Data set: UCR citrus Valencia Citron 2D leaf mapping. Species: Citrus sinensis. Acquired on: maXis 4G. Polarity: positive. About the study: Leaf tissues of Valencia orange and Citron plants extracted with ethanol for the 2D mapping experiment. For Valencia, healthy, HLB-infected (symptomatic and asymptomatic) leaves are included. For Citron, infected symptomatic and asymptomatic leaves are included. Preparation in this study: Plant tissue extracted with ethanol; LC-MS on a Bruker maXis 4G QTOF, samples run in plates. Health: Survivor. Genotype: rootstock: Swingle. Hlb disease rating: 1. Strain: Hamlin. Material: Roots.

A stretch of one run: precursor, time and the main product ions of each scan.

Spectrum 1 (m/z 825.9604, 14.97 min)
825.9669: 1000
823.0502: 44
822.0095: 60
821.9555: 43
789.9853: 42
695.9570: 61
693.9413: 84
582.9433: 51
581.9380: 98
579.9399: 46
469.9181: 107
467.9247: 44
263.9064: 88
247.9340: 50

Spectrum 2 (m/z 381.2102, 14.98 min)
378.8113: 66
359.8539: 102
351.1591: 87
341.8405: 72
340.3440: 111
320.8720: 69
314.1462: 180
313.1455: 1000
257.0775: 87
187.0375: 162
149.0276: 78
142.0741: 75
137.0587: 84
133.0639: 78

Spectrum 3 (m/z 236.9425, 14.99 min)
231.9354: 311
227.8912: 107
213.9241: 1000
211.9323: 117
204.9477: 254
203.9478: 141
201.9438: 104
186.9346: 278
183.9135: 281
169.9364: 181
168.9228: 388
167.9196: 251
132.9040: 110
117.9977: 107

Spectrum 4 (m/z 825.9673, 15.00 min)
825.9680: 1000
744.4835: 82
740.9427: 108
695.9409: 82
693.9484: 175
581.9293: 248
471.9413: 130
449.9232: 86
357.9087: 136
355.9110: 97
344.9398: 82
339.9489: 117
335.9121: 97
263.9018: 114

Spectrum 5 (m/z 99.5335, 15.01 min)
98.0066: 47
97.0120: 60
96.0101: 768
95.0116: 84
92.0021: 20
90.9482: 105
89.0012: 34
88.0058: 33
87.0450: 23
87.0047: 1000
86.0062: 91
77.9993: 69
